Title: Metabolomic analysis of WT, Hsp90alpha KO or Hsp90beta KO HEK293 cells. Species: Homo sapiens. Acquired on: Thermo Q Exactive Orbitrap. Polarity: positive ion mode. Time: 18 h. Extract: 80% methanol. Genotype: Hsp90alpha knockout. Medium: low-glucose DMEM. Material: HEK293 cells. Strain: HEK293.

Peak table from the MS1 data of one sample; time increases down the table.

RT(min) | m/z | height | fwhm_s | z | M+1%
0.81 | 170.129 | 4.7e4 | 49 | - | -
1.45 | 196.865 | 4.6e4 | 75 | - | -
1.50 | 198.862 | 4.9e4 | 75 | - | -
1.54 | 165.925 | 4.3e4 | 51 | - | -
1.57 | 198.010 | 5.0e4 | 68 | - | -
1.61 | 223.884 | 3.0e4 | 29 | - | -
1.63 | 214.942 | 3.3e4 | 53 | - | -
1.76 | 761.219 | 3.6e4 | 9 | - | -
1.78 | 644.421 | 2.6e5 | 11 | 1 | 36
1.78 | 610.183 | 1.7e5 | 10 | 1 | 47
1.78 | 512.342 | 1.4e5 | 12 | 1 | 37
1.78 | 658.436 | 1.4e5 | 10 | 1 | 49
1.78 | 685.202 | 1.2e5 | 10 | 1 | 56
1.78 | 758.220 | 1.2e5 | 11 | 1 | 71
1.78 | 688.447 | 1.1e5 | 11 | 1 | 35
1.78 | 644.493 | 8.6e4 | 12 | 1 | 34
1.78 | 536.164 | 7.7e4 | 17 | 1 | 49
1.78 | 782.567 | 7.4e4 | 15 | 1 | 59
1.78 | 702.462 | 7.0e4 | 10 | 1 | 48
1.78 | 570.384 | 6.6e4 | 10 | 1 | 23
1.78 | 784.582 | 5.6e4 | 11 | 1 | 50
1.78 | 808.583 | 5.1e4 | 10 | 1 | 72
1.78 | 88.695 | 4.4e4 | 5 | - | -
1.78 | 672.452 | 3.3e4 | 10 | - | -
1.78 | 718.536 | 3.3e4 | 14 | - | -
1.78 | 746.487 | 2.9e4 | 10 | - | -
1.78 | 731.540 | 2.8e4 | 7 | - | -
1.78 | 724.526 | 2.8e4 | 15 | - | -
1.80 | 760.583 | 3.9e5 | 12 | 1 | 47
1.80 | 732.551 | 2.6e5 | 12 | 1 | 45
1.80 | 630.405 | 2.3e5 | 11 | 1 | 35
1.80 | 758.568 | 1.7e5 | 11 | 1 | 38
1.80 | 684.201 | 1.6e5 | 11 | - | -
1.80 | 614.410 | 1.4e5 | 12 | 1 | 44
1.80 | 488.358 | 1.1e5 | 14 | 1 | 35
1.80 | 600.467 | 1.0e5 | 11 | 1 | 32
1.80 | 444.331 | 1.0e5 | 11 | - | -
1.80 | 616.390 | 1.0e5 | 9 | 1 | 36
1.80 | 576.410 | 9.7e4 | 14 | 1 | 36
1.80 | 556.441 | 8.9e4 | 12 | - | -
1.80 | 620.436 | 8.6e4 | 11 | 1 | 46
1.80 | 674.431 | 6.5e4 | 12 | - | -
1.80 | 558.348 | 6.2e4 | 12 | - | -
1.80 | 746.567 | 6.1e4 | 10 | - | -
1.80 | 395.310 | 6.0e4 | 15 | - | -
1.80 | 688.519 | 5.7e4 | 11 | 1 | 45
1.80 | 706.536 | 5.6e4 | 14 | 1 | 50
1.80 | 485.356 | 5.2e4 | 17 | - | -
1.80 | 664.462 | 5.0e4 | 11 | - | -
1.80 | 746.604 | 4.9e4 | 12 | - | -
1.80 | 776.572 | 4.4e4 | 11 | - | -
1.80 | 688.608 | 4.2e4 | 10 | - | -
1.80 | 441.329 | 4.0e4 | 10 | 2 | 82
1.80 | 452.321 | 3.7e4 | 14 | - | -
1.80 | 354.340 | 2.9e4 | 12 | - | -
1.83 | 572.363 | 3.2e5 | 11 | 1 | 29
1.83 | 454.300 | 3.0e5 | 15 | 1 | 30
1.83 | 472.347 | 2.9e5 | 15 | 1 | 24
1.83 | 514.321 | 1.9e5 | 12 | 1 | 23
1.83 | 398.311 | 1.8e5 | 14 | 1 | 20
1.83 | 88.570 | 1.6e5 | 20 | - | -
1.83 | 414.305 | 1.6e5 | 15 | 1 | 33
1.83 | 175.133 | 1.4e5 | 16 | - | -
1.83 | 786.599 | 1.3e5 | 12 | 1 | 61
1.83 | 512.415 | 1.0e5 | 12 | - | -
1.83 | 532.383 | 1.0e5 | 14 | 1 | 40
1.83 | 468.389 | 1.0e5 | 11 | 1 | 27
1.83 | 337.257 | 8.6e4 | 12 | - | -
1.83 | 428.322 | 5.8e4 | 16 | - | -
1.83 | 375.214 | 5.4e4 | 14 | - | -
1.83 | 744.552 | 4.8e4 | 10 | - | -
1.83 | 708.487 | 4.2e4 | 9 | - | -
1.83 | 89.059 | 3.6e4 | 16 | - | -
1.83 | 732.473 | 3.6e4 | 10 | - | -
1.83 | 704.521 | 3.3e4 | 10 | - | -
1.83 | 744.587 | 3.3e4 | 7 | - | -
1.83 | 833.240 | 3.1e4 | 12 | - | -
1.83 | 772.583 | 2.8e4 | 10 | - | -
1.85 | 103.075 | 2.0e5 | 17 | - | -
1.85 | 730.537 | 7.3e4 | 12 | - | -
1.85 | 424.363 | 6.9e4 | 15 | - | -
1.85 | 224.447 | 5.3e4 | 6 | - | -
1.85 | 353.286 | 4.2e4 | 16 | - | -
1.85 | 410.274 | 3.6e4 | 10 | - | -
1.85 | 88.820 | 3.3e4 | 14 | - | -
1.85 | 463.342 | 3.2e4 | 7 | - | -
1.87 | 396.258 | 3.2e5 | 15 | 1 | 20
1.87 | 437.193 | 2.6e5 | 17 | 1 | 30
1.87 | 387.192 | 2.5e5 | 16 | 1 | 22
1.87 | 404.219 | 1.4e5 | 16 | - | -
1.87 | 703.573 | 1.2e5 | 15 | 1 | 34
1.87 | 101.096 | 9.2e4 | 15 | - | -
1.87 | 352.232 | 7.2e4 | 15 | - | -
1.87 | 165.091 | 7.1e4 | 16 | - | -
1.87 | 453.167 | 6.5e4 | 14 | - | -
1.87 | 281.138 | 6.2e4 | 15 | - | -
1.87 | 440.357 | 4.5e4 | 17 | - | -
1.87 | 527.660 | 4.4e4 | 6 | - | -
1.87 | 409.175 | 4.4e4 | 16 | - | -
1.87 | 224.953 | 4.4e4 | 10 | - | -
